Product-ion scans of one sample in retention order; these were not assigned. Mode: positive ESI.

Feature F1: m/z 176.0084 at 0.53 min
> 76.9971,3
> 77.9860,3
> 78.9848,4
> 86.0031,36
> 86.9925,17
> 87.9981,6
> 95.0077,100
> 96.0111,3
> 104.0135,24
> 106.9977,5
> 107.9970,4
> 109.9883,2
> 116.0041,35
> 117.9984,2
> 125.0108,5
> 138.9721,3
> 146.0057,11
> 147.0006,3

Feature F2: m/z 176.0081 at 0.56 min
> 76.9580,5
> 76.9972,5
> 77.9714,5
> 77.9926,4
> 86.0037,41
> 86.9928,4
> 89.0653,3
> 95.0075,100
> 95.0850,3
> 95.9993,6
> 97.0122,5
> 99.0011,3
> 104.0129,28
> 116.0056,38
> 117.0030,4
> 120.0003,3
> 125.0085,16
> 146.0066,12

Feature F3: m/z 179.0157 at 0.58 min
> 97.9912,5
> 101.0028,100
> 115.0087,4
> 124.9641,8
> 125.0024,7
> 140.0101,25
> 142.9748,6
> 143.9803,8
> 159.0058,17

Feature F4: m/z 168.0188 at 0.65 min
> 87.0066,24
> 92.9927,53
> 95.9912,37
> 100.0011,91
> 100.0670,23
> 100.9986,82
> 101.9989,96
> 102.9968,28
> 108.0177,100
> 109.0075,36
> 110.0130,17
> 111.0045,30
> 120.9775,41
> 131.0070,19
> 133.9890,14
> 137.0148,37
> 139.0137,20
> 152.0001,31

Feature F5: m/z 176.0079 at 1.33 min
> 70.0518,11
> 76.9988,32
> 86.0029,80
> 87.0058,8
> 95.0092,100
> 95.9970,7
> 99.9880,6
> 104.0153,63
> 107.0021,9
> 108.9997,4
> 116.0049,23
> 125.0127,21
> 146.0071,8

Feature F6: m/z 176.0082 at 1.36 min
> 77.9875,16
> 79.0206,6
> 86.0038,58
> 86.9923,14
> 87.9270,7
> 94.9604,4
> 95.0094,100
> 95.9987,15
> 97.0121,10
> 104.0169,25
> 105.0097,4
> 107.0794,7
> 116.0051,66
> 116.9979,14
> 125.0108,27
> 137.0047,6
> 146.0058,14

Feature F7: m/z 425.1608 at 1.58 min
> 79.0198,100
> 131.0511,7
> 134.0514,6
> 141.0716,7
> 159.1155,7
> 160.9928,4
> 174.0697,17
> 175.0731,19
> 185.0606,6
> 187.0754,9
> 189.0918,31
> 195.0450,13
> 200.9827,6
> 201.0918,14
> 219.1005,76
> 220.1057,8

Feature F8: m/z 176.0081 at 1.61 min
> 76.9980,21
> 77.9892,10
> 86.0032,48
> 86.9939,7
> 87.9985,4
> 92.9662,6
> 95.0092,100
> 96.0068,12
> 96.9738,4
> 103.9937,6
> 104.0144,35
> 107.0013,16
> 108.0113,8
> 116.0055,22
> 118.0031,5
> 125.0102,9
> 136.9986,6
> 146.0061,12

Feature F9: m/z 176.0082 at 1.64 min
> 76.9940,5
> 86.0023,68
> 86.9924,13
> 95.0090,100
> 96.0057,5
> 97.0073,6
> 99.0057,3
> 104.0140,38
> 109.9832,7
> 113.0207,3
> 116.0042,14
> 117.0058,3
> 118.9469,5
> 124.9940,5
> 125.0125,12
> 133.0553,8
> 146.0060,5
> 156.9851,3

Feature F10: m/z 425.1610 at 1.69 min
> 79.0201,100
> 129.0665,3
> 130.0737,10
> 131.0873,7
> 134.9778,3
> 142.0742,5
> 157.0628,3
> 161.0963,4
> 174.0673,13
> 181.0540,3
> 187.0785,5
> 189.0902,12
> 201.0914,11
> 219.0715,3
> 219.1027,83
> 229.0802,3
> 275.0459,3
> 347.0885,5

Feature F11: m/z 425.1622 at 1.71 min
> 79.0205,100
> 118.0334,5
> 123.0431,5
> 129.0675,8
> 131.0843,7
> 143.0513,5
> 157.0626,11
> 159.0792,9
> 174.0712,12
> 179.1557,4
> 186.0714,4
> 189.0671,7
> 189.0909,45
> 201.0874,7
> 219.1015,72
> 293.1272,6
> 346.1661,4
> 347.0929,4

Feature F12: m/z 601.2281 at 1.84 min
> 79.0192,4
> 131.0847,4
> 137.0586,2
> 141.0683,2
> 145.0648,3
> 157.0647,2
> 159.0748,3
> 171.0812,2
> 174.0687,3
> 175.0688,2
> 186.0659,2
> 189.0896,19
> 191.1079,2
> 201.0936,13
> 219.0255,2
> 219.1017,100
> 220.1043,15
> 237.1160,3

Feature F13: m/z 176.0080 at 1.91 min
> 76.9992,19
> 77.9839,4
> 86.0028,22
> 86.9922,6
> 87.9946,5
> 95.0079,100
> 96.0036,17
> 97.9947,7
> 104.0134,26
> 108.9984,3
> 116.0039,12
> 118.9943,7
> 120.9518,2
> 137.0014,6
> 146.0047,8

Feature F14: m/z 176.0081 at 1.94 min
> 72.9898,6
> 76.9965,5
> 85.9593,6
> 86.0017,46
> 86.9921,17
> 95.0092,100
> 95.9970,6
> 102.9555,10
> 102.9916,4
> 104.0140,34
> 107.0010,10
> 108.0115,5
> 116.0051,30
> 129.0067,7

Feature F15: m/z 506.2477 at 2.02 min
> 114.0365,4
> 125.0499,6
> 149.0567,4
> 153.0563,7
> 154.1283,4
> 156.0783,5
> 181.0495,100
> 182.0520,10
> 220.1366,3
> 238.1077,25
> 238.1490,6
> 252.1219,7
> 270.2116,12
> 326.2042,12
> 368.2264,4
> 375.2319,3
> 504.4087,3
> 506.2521,52

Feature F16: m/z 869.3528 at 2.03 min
> 144.0515,1
> 159.0808,3
> 163.0767,1
> 170.0759,1
> 174.0657,1
> 175.0748,1
> 189.0890,15
> 191.1056,2
> 201.0892,3
> 219.1014,100
> 220.1046,13
> 237.1102,5

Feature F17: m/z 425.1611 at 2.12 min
> 79.0205,100
> 81.0153,2
> 86.0953,4
> 123.0430,4
> 129.0677,9
> 131.0832,7
> 141.0699,8
> 157.0650,6
> 158.0696,6
> 169.0728,6
> 174.0671,20
> 175.0740,3
> 186.0706,5
> 188.0805,5
> 189.0903,25
> 201.0917,9
> 219.1012,74
> 220.1045,10

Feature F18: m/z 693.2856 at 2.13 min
> 129.0753,4
> 154.1250,4
> 158.0701,7
> 159.0788,6
> 174.0689,4
> 175.0676,8
> 189.0903,26
> 201.0927,7
> 209.1435,4
> 219.1008,100
> 220.1039,13
> 225.1019,5
> 237.1145,4
> 242.0809,3
> 310.1029,3
> 419.1454,3
> 521.6836,3
> 614.1783,3

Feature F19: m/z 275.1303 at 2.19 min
> 79.0200,68
> 91.0523,7
> 93.0497,4
> 93.0686,8
> 95.0536,5
> 104.0159,5
> 105.0706,8
> 107.0850,30
> 133.1007,38
> 134.9793,8
> 135.1169,17
> 137.0598,6
> 141.0536,5
> 161.0954,12
> 162.0981,6
> 179.1063,60
> 197.1169,100
> 198.1181,5

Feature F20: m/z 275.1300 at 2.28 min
> 79.0215,56
> 107.0869,14
> 109.1040,7
> 119.0825,8
> 128.0641,9
> 131.0426,5
> 133.1007,42
> 134.9789,16
> 135.1153,5
> 147.0440,7
> 151.1147,10
> 154.9860,9
> 156.0652,7
> 161.0976,36
> 175.0394,11
> 179.1073,49
> 180.1138,11
> 197.1181,100

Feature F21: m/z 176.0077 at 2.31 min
> 76.9971,18
> 86.0029,84
> 86.0779,7
> 86.9929,12
> 95.0098,100
> 95.9982,26
> 104.0143,25
> 105.0137,15
> 116.0073,54
> 122.0893,4
> 125.0092,32
> 139.0004,12
> 146.0101,30
> 170.9976,7

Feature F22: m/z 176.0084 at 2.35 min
> 76.9977,8
> 77.9852,6
> 86.0049,29
> 94.9884,6
> 95.0093,100
> 96.0066,5
> 104.0152,35
> 107.0013,10
> 116.0043,56
> 116.9942,6
> 117.9665,8
> 118.9490,10
> 125.0107,14
> 126.8730,5

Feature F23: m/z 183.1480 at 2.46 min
> 70.9600,9
> 72.0815,100
> 90.9495,10
> 105.0350,16
> 106.9225,7
> 144.9173,6
> 150.9335,10
> 150.9490,14
> 152.9272,12
> 153.9353,5
> 156.1287,11
> 166.9731,10

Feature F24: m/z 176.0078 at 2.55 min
> 76.9973,21
> 78.9951,5
> 85.0048,2
> 86.0038,26
> 86.9979,5
> 95.0092,100
> 95.9897,2
> 102.9537,3
> 104.0146,23
> 107.0019,9
> 107.0160,6
> 107.9837,4
> 108.0100,3
> 116.0045,20
> 116.1372,3
> 117.9991,4
> 125.0097,8
> 146.0078,6

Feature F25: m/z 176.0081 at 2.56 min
> 72.9874,3
> 76.9987,5
> 77.9877,11
> 85.9783,5
> 86.0033,52
> 86.9927,12
> 89.9983,2
> 95.0095,100
> 96.0058,8
> 98.9856,2
> 102.9530,5
> 104.0130,20
> 107.9905,3
> 116.0063,24
> 118.0005,3
> 125.0108,6
> 129.0038,2
> 146.0076,5

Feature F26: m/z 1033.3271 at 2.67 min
> 299.0551,35
> 300.0579,7
> 355.1179,100
> 356.1215,19
> 357.1243,2
> 517.1714,37
> 518.1747,9
> 519.1801,1

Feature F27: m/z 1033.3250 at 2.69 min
> 299.0551,42
> 300.0580,7
> 301.0603,1
> 355.1184,100
> 356.1208,19
> 357.1227,3
> 517.1722,29
> 518.1739,7

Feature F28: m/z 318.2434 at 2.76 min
> 84.9581,10
> 102.9706,4
> 120.9871,2
> 134.9751,1
> 142.1588,100
> 143.1609,10
> 162.9725,2
> 180.9837,6
> 188.1113,1
> 198.9950,1
> 240.2323,50
> 240.9907,1
> 241.2352,4

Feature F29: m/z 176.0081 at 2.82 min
> 76.9983,13
> 77.9896,3
> 85.9765,4
> 86.0034,66
> 86.9936,12
> 87.9926,3
> 95.0089,100
> 96.0000,16
> 104.0141,52
> 107.0025,3
> 107.9776,3
> 108.9975,4
> 116.0067,26
> 120.9606,3
> 125.0113,9
> 137.0049,4
> 138.0009,3
> 146.0079,16

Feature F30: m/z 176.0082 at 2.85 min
> 70.9792,3
> 74.9737,4
> 76.9965,5
> 77.9897,7
> 86.0028,55
> 86.9922,2
> 88.0012,5
> 94.9700,4
> 95.0095,100
> 95.0528,3
> 96.0018,12
> 104.0135,44
> 105.0164,6
> 116.0061,26
> 117.9987,9
> 118.9250,2
> 125.0102,16
> 146.0082,20

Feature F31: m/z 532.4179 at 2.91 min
> 81.0698,34
> 95.0838,22
> 109.1009,36
> 152.1436,19
> 240.1913,19
> 280.2306,23
> 356.3278,25
> 358.3405,21
> 376.3583,39
> 394.3623,34
> 395.3786,22
> 408.3882,22
> 420.3457,44
> 438.3684,60
> 450.3990,25
> 496.3939,20
> 514.4119,18
> 532.4211,100

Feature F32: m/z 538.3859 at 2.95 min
> 83.0890,15
> 94.0671,16
> 97.0776,25
> 110.0957,66
> 114.1025,100
> 123.1148,30
> 148.1249,16
> 166.1211,13
> 186.1281,17
> 213.1138,14
> 214.1259,26
> 218.1606,17
> 245.1346,18
> 255.1608,15
> 495.3051,13
> 502.3526,15
> 520.3770,47
> 521.3677,48

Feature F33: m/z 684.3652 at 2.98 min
> 127.0316,10
> 185.1010,10
> 186.1063,5
> 277.0572,3
> 311.0873,6
> 447.1338,3
> 469.2426,8
> 487.2521,9
> 545.2870,3
> 546.2963,3
> 563.2979,7
> 564.3112,6
> 581.3088,8
> 622.3777,3
> 640.3826,100
> 641.3846,27
> 642.3894,5
> 684.3727,23

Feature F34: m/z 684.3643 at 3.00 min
> 127.0321,16
> 185.0980,15
> 186.1049,9
> 253.1177,5
> 311.0869,8
> 345.1186,4
> 469.2492,8
> 487.2543,11
> 545.2744,5
> 563.3007,12
> 564.2958,4
> 581.3090,11
> 640.3211,5
> 640.3820,100
> 641.3867,36
> 642.3834,6
> 666.3640,4
> 684.3726,28

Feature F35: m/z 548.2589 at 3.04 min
> 70.0653,3
> 107.0499,2
> 136.0724,6
> 199.0567,2
> 209.0925,2
> 224.0693,2
> 234.1395,3
> 440.2197,2
> 452.7435,2
> 530.7414,3
> 531.2448,4
> 533.2617,4
> 534.2650,6
> 539.0579,3
> 539.2546,8
> 539.7554,6
> 540.2579,4
> 548.2661,100

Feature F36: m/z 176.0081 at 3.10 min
> 76.9953,8
> 77.0721,4
> 77.9892,3
> 79.0175,4
> 86.0035,29
> 86.0751,3
> 86.1027,3
> 86.9927,8
> 95.0086,100
> 95.9961,7
> 99.0069,3
> 101.0226,3
> 104.0144,34
> 108.0103,3
> 116.0054,29
> 118.9921,3
> 125.0131,14
> 146.0072,10

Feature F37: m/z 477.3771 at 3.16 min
> 81.0694,15
> 95.0851,53
> 107.0870,13
> 109.1010,30
> 119.0826,11
> 121.0989,17
> 122.1021,13
> 135.1175,20
> 137.1354,13
> 149.1315,16
> 163.1488,37
> 177.1707,11
> 359.3302,12
> 377.3439,13
> 405.3361,100
> 406.3355,37
> 423.3441,26
> 441.3613,14

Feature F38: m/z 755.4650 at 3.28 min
> 72.0795,9
> 114.0906,87
> 115.0932,9
> 118.0861,47
> 119.0867,4
> 123.1172,11
> 142.0852,40
> 160.0966,100
> 161.0988,5
> 165.0884,3
> 215.1409,5
> 233.1526,21
> 234.1543,4
> 392.2452,64
> 393.2462,11
> 409.2651,16
> 410.2693,5
> 430.1945,7

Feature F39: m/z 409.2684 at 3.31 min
> 72.0806,100
> 105.0691,8
> 114.0912,59
> 116.0623,5
> 118.0853,45
> 119.0856,8
> 123.1167,11
> 133.1080,5
> 142.0836,16
> 143.0905,9
> 145.1011,9
> 160.0956,93
> 163.0744,8
> 176.1130,6
> 177.0904,15
> 178.0959,5
> 233.1522,47
> 392.2467,7

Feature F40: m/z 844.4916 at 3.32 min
> 114.0913,39
> 118.0878,10
> 131.0526,9
> 177.0553,10
> 199.1143,24
> 201.1288,10
> 203.0765,11
> 227.1031,13
> 245.1180,47
> 263.1318,15
> 277.1433,100
> 355.1230,12
> 372.1782,9
> 404.2064,11
> 406.0302,9
> 418.2220,31
> 436.2285,10
> 437.1733,9

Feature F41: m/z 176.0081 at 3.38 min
> 76.9972,12
> 79.0204,4
> 86.0060,8
> 86.0315,6
> 86.0993,3
> 87.9587,3
> 88.0012,3
> 95.0094,100
> 95.9979,6
> 97.9923,3
> 104.0134,19
> 107.0004,6
> 116.0043,18
> 116.9883,3
> 118.9946,4
> 125.0095,9
> 137.0018,7
> 146.0111,13

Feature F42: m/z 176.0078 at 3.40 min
> 76.9978,12
> 77.9869,10
> 78.0129,2
> 86.0029,40
> 86.0551,5
> 86.9929,8
> 95.0080,100
> 96.0063,6
> 97.0046,4
> 98.0001,4
> 104.0132,28
> 109.0242,2
> 109.9753,3
> 116.0061,22
> 118.9913,4
> 125.0100,9
> 136.9594,4
> 146.0072,5

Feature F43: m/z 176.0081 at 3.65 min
> 76.9985,21
> 78.9796,5
> 78.9923,8
> 86.0031,43
> 86.1055,4
> 86.9903,4
> 95.0085,100
> 96.0027,12
> 97.0023,4
> 104.0136,54
> 108.9931,12
> 116.0045,28
> 116.0589,5
> 120.9643,4
> 125.0095,13
> 126.0071,4
> 138.9739,4
> 156.9801,4

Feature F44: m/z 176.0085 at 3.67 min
> 76.9959,21
> 78.0122,2
> 79.0203,3
> 84.9544,3
> 86.0028,47
> 86.0595,5
> 86.9912,12
> 95.0086,100
> 95.9893,2
> 96.0086,4
> 104.0136,44
> 106.9986,5
> 116.0054,36
> 120.9609,2
> 125.0114,4
> 138.9693,3
> 146.0045,6

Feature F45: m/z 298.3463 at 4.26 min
> 258.2860,8
> 298.3455,100

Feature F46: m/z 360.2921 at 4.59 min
> 79.0204,100
> 80.0194,3
> 95.0859,10
> 97.0693,4
> 97.1018,6
> 100.0768,3
> 110.0992,3
> 112.0753,4
> 114.0902,6
> 128.1085,5
> 135.1248,3
> 184.1716,4
> 191.1839,6
> 198.1860,7
> 247.2458,11
> 265.2538,7
> 282.2785,46
> 283.2852,5

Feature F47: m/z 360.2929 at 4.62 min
> 78.9545,5
> 79.0195,100
> 79.0561,18
> 83.0868,4
> 111.0826,9
> 113.1339,4
> 142.1217,13
> 149.1326,4
> 151.1446,5
> 154.1359,7
> 156.1486,4
> 179.1862,5
> 218.2461,4
> 247.2365,12
> 265.2510,22
> 282.2785,75
> 283.2260,7
> 283.2818,10

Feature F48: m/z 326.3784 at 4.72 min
> 170.9202,6
> 191.0121,9
> 199.0259,11
> 212.8754,6
> 233.9053,5
> 244.8779,6
> 269.9365,10
> 286.3108,27
> 326.3832,100

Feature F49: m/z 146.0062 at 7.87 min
> 70.9405,15
> 71.9287,42
> 72.9365,23
> 79.0198,20
> 87.9058,17
> 88.9144,14
> 90.9469,68
> 95.0088,41
> 98.9569,12
> 114.9079,16
> 116.9077,75
> 119.9087,18
> 123.9885,11
> 124.9896,10
> 125.9585,10
> 130.9647,14
> 133.9854,12
> 134.9195,100

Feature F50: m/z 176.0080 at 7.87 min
> 74.9756,2
> 76.9972,14
> 77.9862,5
> 86.0028,34
> 86.9929,6
> 87.9985,7
> 95.0085,100
> 96.0007,8
> 99.9891,2
> 104.0138,29
> 106.9984,6
> 107.9952,1
> 108.9941,1
> 116.0051,35
> 116.9997,3
> 125.0109,12
> 137.0017,4
> 146.0053,11

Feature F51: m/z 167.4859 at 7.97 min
> 78.0160,13
> 87.0164,33
> 88.0113,11
> 90.9457,13
> 91.9862,13
> 92.9875,54
> 96.0226,19
> 99.9997,100
> 100.9926,31
> 101.9993,75
> 102.9698,15
> 108.0154,81
> 110.0038,34
> 111.0018,11
> 121.9942,12
> 139.9898,11
> 151.9928,19
> 152.9997,12

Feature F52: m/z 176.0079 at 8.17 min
> 70.9796,5
> 76.9956,15
> 77.9761,8
> 86.0013,51
> 86.9936,17
> 88.0127,5
> 95.0083,100
> 95.9974,11
> 96.9950,5
> 104.0140,33
> 106.9979,6
> 107.1146,8
> 107.9896,4
> 108.9952,6
> 116.0035,33
> 116.9917,7
> 118.0247,5
> 125.0098,18

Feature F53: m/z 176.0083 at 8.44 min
> 76.9975,12
> 77.9891,6
> 86.0037,100
> 86.9992,4
> 87.9965,8
> 95.0080,66
> 95.0931,2
> 95.9793,6
> 95.9970,21
> 103.8869,2
> 103.9964,5
> 104.0141,42
> 107.0023,5
> 116.0056,16
> 125.0132,17
> 137.0019,6
> 146.0083,21

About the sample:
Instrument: Maxis II HD Bruker q-TOF
Sample: material: (3R,4R)-4,5,8-trihydroxy-3-methyl-3,4-dihydroisochromen-1-one; run type: standard
Data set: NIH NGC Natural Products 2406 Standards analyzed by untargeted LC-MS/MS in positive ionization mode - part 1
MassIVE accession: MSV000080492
